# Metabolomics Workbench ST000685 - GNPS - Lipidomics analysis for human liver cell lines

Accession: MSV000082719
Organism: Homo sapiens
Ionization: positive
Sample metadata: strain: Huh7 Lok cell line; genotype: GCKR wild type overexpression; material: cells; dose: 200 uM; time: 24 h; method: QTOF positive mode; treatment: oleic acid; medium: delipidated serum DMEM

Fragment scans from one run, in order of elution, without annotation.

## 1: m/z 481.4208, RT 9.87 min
67.055(6)
71.088(7)
88.113(13)
95.086(15)
109.100(12)
123.118(10)
137.141(8)
183.174(14)
341.413(6)
481.426(999)

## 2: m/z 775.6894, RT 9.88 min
493.425(95)
519.448(40)
521.453(126)
547.473(58)
549.490(78)
575.505(21)
577.522(18)
715.457(45)
757.681(29)
775.678(999)

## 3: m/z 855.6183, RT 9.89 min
519.438(60)
541.417(72)
547.473(84)
569.448(95)
586.491(45)
597.486(63)
797.663(382)
823.678(999)
838.704(50)

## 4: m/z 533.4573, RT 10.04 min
121.101(12)
135.116(13)
256.300(20)
284.330(17)
508.582(267)
533.457(999)

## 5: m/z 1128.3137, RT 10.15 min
221.083(26)
281.050(29)
295.105(11)
341.020(15)
355.069(103)
369.120(15)
415.034(13)
429.089(108)
503.104(35)
1128.317(999)

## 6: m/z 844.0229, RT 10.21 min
521.454(175)
545.456(270)
547.474(142)
573.483(350)
575.503(999)
577.521(167)
601.524(144)
603.544(189)
825.714(147)
829.734(390)

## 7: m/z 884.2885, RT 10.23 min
561.488(999)
563.504(324)
575.503(920)
585.488(528)
587.503(203)
599.503(199)
613.519(498)
615.534(572)
867.744(479)
877.727(306)

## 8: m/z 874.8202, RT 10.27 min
550.491(220)
551.494(218)
574.491(606)
575.495(724)
576.506(254)
577.511(340)
603.530(435)
604.537(855)
605.541(999)
857.751(249)

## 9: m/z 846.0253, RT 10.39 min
547.473(774)
563.505(339)
573.487(239)
575.504(449)
577.515(999)
601.517(206)
603.537(449)
827.756(145)
829.728(242)
831.748(218)

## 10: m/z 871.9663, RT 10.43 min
339.289(96)
547.476(108)
549.488(237)
573.487(572)
575.501(342)
601.518(266)
603.536(999)
629.554(133)
839.759(103)
857.764(453)

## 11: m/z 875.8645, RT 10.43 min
550.492(168)
575.503(777)
576.506(999)
577.518(480)
578.522(641)
601.520(240)
602.523(443)
603.535(545)
604.537(807)
858.764(236)

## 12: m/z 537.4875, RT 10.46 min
284.331(452)
285.335(495)
535.893(999)

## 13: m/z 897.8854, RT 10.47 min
537.489(571)
551.502(311)
563.503(999)
573.500(260)
574.484(396)
575.505(273)
577.516(422)
615.512(299)
628.539(268)
879.777(424)

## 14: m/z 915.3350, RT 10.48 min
609.865(37)
610.875(386)
611.880(430)
612.885(240)
613.892(88)
615.537(28)
616.539(27)
632.634(27)
633.640(37)
915.335(999)

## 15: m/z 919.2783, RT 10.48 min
612.885(46)
613.893(586)
614.896(999)
615.899(62)
919.287(72)

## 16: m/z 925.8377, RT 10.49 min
313.274(151)
578.521(182)
601.519(567)
602.522(999)
603.533(178)
604.538(105)
626.522(117)
627.535(216)
652.538(160)
908.779(330)

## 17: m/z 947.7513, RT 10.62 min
88.112(973)
89.117(130)
327.226(172)
603.534(193)
643.528(231)
643.935(155)
644.939(153)
665.455(548)
887.802(143)
935.796(999)

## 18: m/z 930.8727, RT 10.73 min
578.523(245)
603.533(256)
604.538(396)
605.545(504)
606.554(568)
607.558(567)
629.547(350)
630.555(744)
631.560(999)
913.813(487)

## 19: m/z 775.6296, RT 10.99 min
184.074(28)
287.270(17)
321.212(14)
347.224(94)
369.352(68)
407.245(23)
407.287(89)
715.462(85)
715.559(82)
775.635(999)

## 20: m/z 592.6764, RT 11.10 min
284.331(16)
340.394(18)
590.773(70)
592.675(999)

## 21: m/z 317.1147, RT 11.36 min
219.209(69)
256.963(222)
257.073(45)
257.153(60)
257.241(30)
258.257(30)
259.010(60)
274.976(78)
299.274(105)
317.116(999)

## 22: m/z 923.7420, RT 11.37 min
523.473(13)
524.477(12)
537.493(18)
538.489(24)
649.619(16)
650.618(47)
663.625(14)
664.628(38)
678.652(20)
923.750(999)

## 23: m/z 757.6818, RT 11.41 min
184.074(17)
287.280(16)
365.321(12)
367.333(37)
369.354(59)
389.340(28)
549.466(9)
574.488(18)
698.113(8)
757.685(999)

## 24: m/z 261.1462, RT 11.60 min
98.976(999)
99.979(314)
116.985(172)
140.001(199)
141.006(116)
159.032(292)
160.038(270)
201.060(195)
226.186(110)
242.973(152)

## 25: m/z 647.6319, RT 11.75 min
57.037(5)
57.072(8)
71.086(7)
85.102(7)
441.290(12)
527.901(6)
629.552(10)
645.543(9)
645.607(8)
647.634(999)

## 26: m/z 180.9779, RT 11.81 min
54.986(180)
56.966(74)
61.071(51)
63.930(70)
98.976(999)
121.121(140)
121.961(48)
123.081(145)
138.972(77)
140.001(267)

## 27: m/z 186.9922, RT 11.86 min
67.944(74)
79.056(46)
88.024(64)
104.993(999)
113.942(41)
127.955(873)
145.097(134)
145.964(108)
169.967(513)
186.993(281)

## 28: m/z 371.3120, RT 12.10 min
73.047(181)
111.044(212)
129.054(816)
147.064(242)
241.179(218)
259.189(182)
266.998(731)
285.009(175)
355.069(999)
371.317(755)

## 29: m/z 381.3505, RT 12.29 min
102.128(944)
103.131(366)
121.101(42)
149.024(59)
260.958(57)
299.274(110)
311.271(54)
321.209(66)
381.352(999)

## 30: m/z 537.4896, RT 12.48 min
281.294(311)
282.279(999)
299.305(337)
537.488(585)
